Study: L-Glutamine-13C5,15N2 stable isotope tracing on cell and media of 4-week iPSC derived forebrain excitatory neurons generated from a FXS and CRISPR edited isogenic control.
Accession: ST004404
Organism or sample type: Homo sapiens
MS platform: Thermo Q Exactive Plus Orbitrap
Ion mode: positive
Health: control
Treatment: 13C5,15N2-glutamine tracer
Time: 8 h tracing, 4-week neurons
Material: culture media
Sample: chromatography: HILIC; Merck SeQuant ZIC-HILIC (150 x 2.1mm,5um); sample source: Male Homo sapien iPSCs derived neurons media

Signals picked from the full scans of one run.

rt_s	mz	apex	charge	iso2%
117	75.609	8.5e4	-	-
118	838.630	6.6e5	1	-
118	836.615	6.3e5	1	-
118	834.600	4.6e5	1	-
118	780.589	4.5e5	-	-
118	371.101	4.3e5	1	-
118	742.537	4.0e5	1	-
118	755.577	3.8e5	-	-
118	719.541	3.8e5	-	-
118	87.400	3.3e5	-	-
118	702.542	3.3e5	-	-
118	86.952	2.5e5	-	-
118	87.176	2.4e5	-	-
118	90.066	1.9e5	-	-
118	796.620	1.5e5	-	-
118	297.083	1.5e5	-	-
118	89.842	1.4e5	-	-
118	466.176	1.4e5	-	-
118	87.287	1.1e5	-	-
118	87.063	1.1e5	-	-
118	90.178	1.0e5	-	-
120	84.285	7.4e5	-	-
120	806.569	7.2e5	1	-
120	338.341	5.2e5	1	-
120	536.165	4.1e5	1	-
120	728.558	3.2e5	-	-
120	293.191	3.1e5	-	-
120	386.196	2.8e5	-	-
120	774.599	2.8e5	-	-
120	223.064	2.5e5	-	-
120	794.605	2.4e5	1	-
120	84.061	1.8e5	-	-
120	352.158	1.6e5	-	-
120	84.284	1.5e5	-	-
121	400.305	7.6e5	1	-
121	81.506	5.6e5	-	-
121	81.170	4.6e5	-	-
121	747.608	3.6e5	-	-
121	78.504	2.8e5	-	-
121	742.574	2.6e5	-	-
121	710.550	2.5e5	-	-
121	766.573	2.4e5	-	-
121	341.175	2.3e5	-	-
121	382.168	2.1e5	-	-
121	81.282	2.0e5	-	-
121	449.349	1.8e5	-	-
121	87.511	1.5e5	-	-
122	421.317	6.8e5	1	-
122	814.625	6.4e5	1	-
122	84.620	6.3e5	-	-
122	400.233	6.0e5	-	-
122	702.507	5.7e5	1	-
122	678.506	5.7e5	1	-
122	444.332	5.3e5	-	-
122	744.589	5.2e5	1	-
122	81.393	2.9e5	-	-
122	378.212	2.4e5	-	-
122	297.242	2.3e5	-	-
122	770.604	2.3e5	-	-
122	295.227	2.2e5	-	-
124	246.152	7.2e5	1	-
124	281.102	6.8e5	-	-
124	430.203	6.2e5	1	-
124	718.574	5.2e5	-	-
124	716.522	5.1e5	-	-
124	508.180	5.0e5	-	-
124	237.112	4.9e5	-	-
124	318.191	4.7e5	-	-
124	720.552	4.0e5	-	-
124	358.222	3.9e5	-	-
124	330.227	3.7e5	-	-
124	209.154	3.7e5	-	-
124	132.081	3.6e5	-	-
124	338.142	3.3e5	-	-
124	474.249	3.2e5	-	-
124	309.206	3.1e5	-	-
124	253.180	3.1e5	-	-
124	610.184	3.1e5	-	-
124	458.234	2.7e5	-	-
124	344.243	2.4e5	-	-
124	765.602	2.4e5	-	-
124	362.217	2.3e5	-	-
124	149.133	2.2e5	-	-
124	237.185	2.2e5	-	-
124	129.055	2.1e5	-	-
124	357.169	2.1e5	-	-
124	279.195	2.0e5	-	-
124	386.253	2.0e5	-	-
124	281.138	1.9e5	-	-
124	446.275	1.8e5	-	-
124	311.222	1.8e5	-	-
124	85.065	1.7e5	-	-
124	416.264	1.7e5	-	-
124	297.170	1.6e5	-	-
124	95.050	1.6e5	-	-
124	78.280	1.5e5	-	-
125	177.091	7.4e5	-	-
125	420.201	7.3e5	1	-
125	195.138	5.5e5	-	-
125	385.164	5.1e5	-	-
